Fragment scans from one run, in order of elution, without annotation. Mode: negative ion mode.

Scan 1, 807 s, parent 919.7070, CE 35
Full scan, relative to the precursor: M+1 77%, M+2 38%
# +++ (30-100%)
742.608; 874.704
# ++ (5-30%)
741.605
# + (0-5%)
610.509

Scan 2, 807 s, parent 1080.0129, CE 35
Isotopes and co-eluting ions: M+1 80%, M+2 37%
# +++ (30-100%)
943.784
# ++ (5-30%)
942.786; 882.567; 797.453; 571.869; 342.809; 833.435; 408.813; 226.924; 221.792; 289.079; 185.106; 122.141; 170.076; 115.934; 104.016; 115.902

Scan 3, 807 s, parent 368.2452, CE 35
# +++ (30-100%)
324.092; 296.097; 224.075; 124.843; 172.982; 190.920; 99.880; 97.929; 82.923; 172.880; 92.039; 191.963

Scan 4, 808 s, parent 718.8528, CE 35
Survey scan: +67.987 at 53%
# +++ (30-100%)
174.957; 242.944; 378.918; 310.931
# ++ (5-30%)
672.363; 290.776; 462.201; 621.877; 130.898; 231.851; 385.735; 551.590; 619.692; 131.938

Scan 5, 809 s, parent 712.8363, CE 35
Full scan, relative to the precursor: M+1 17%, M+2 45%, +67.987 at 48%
# +++ (30-100%)
304.915; 174.956; 440.891
# ++ (5-30%)
177.140; 476.963; 667.321; 261.117; 274.765; 276.922

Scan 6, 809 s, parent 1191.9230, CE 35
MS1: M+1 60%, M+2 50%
# +++ (30-100%)
1013.819; 1055.867
# ++ (5-30%)
589.661; 640.284; 801.930; 429.298; 727.491; 598.320; 777.753

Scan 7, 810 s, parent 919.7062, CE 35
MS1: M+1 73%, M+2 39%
# +++ (30-100%)
742.607; 874.703
# ++ (5-30%)
741.605
# + (0-5%)
610.511; 628.520

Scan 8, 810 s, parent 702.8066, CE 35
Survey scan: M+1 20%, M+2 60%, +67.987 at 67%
# +++ (30-100%)
304.915; 174.956; 164.927; 430.862; 294.886; 448.433; 243.003; 622.418; 370.049; 118.118; 184.857; 91.946

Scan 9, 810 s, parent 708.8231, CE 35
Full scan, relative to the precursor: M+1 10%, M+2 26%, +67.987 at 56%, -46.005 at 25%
# +++ (30-100%)
174.956; 164.927; 232.914; 300.903; 448.973; 242.944; 81.886; 483.873; 204.844; 602.961; 201.931; 397.900; 268.868; 100.117

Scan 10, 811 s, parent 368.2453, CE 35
# +++ (30-100%)
324.092; 224.076; 296.098; 212.085; 234.043; 333.226; 157.010; 145.922; 145.930; 75.979; 71.992; 254.796; 65.922; 105.100; 129.158

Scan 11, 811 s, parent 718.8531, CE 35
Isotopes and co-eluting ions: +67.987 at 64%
# +++ (30-100%)
174.957; 310.932; 378.918; 672.362; 242.943
# ++ (5-30%)
152.164; 634.455; 715.123; 648.470; 187.203; 209.975; 367.121; 222.835; 183.108; 82.004; 124.914; 122.910

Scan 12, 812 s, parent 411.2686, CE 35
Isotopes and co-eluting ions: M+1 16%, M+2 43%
# +++ (30-100%)
78.918; 285.806; 152.868; 146.855; 314.924; 186.229; 190.206; 252.898; 127.914; 264.089; 216.209

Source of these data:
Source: Homo sapiens
Instrument: Obitrap ID-X Tribrid
Sample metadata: clinical group: deceased body donor; decomposition stage: Skeletonised; material: tibial bone; method: HILIC, negative ESI, metabolomics; time: 834 days post-mortem
Data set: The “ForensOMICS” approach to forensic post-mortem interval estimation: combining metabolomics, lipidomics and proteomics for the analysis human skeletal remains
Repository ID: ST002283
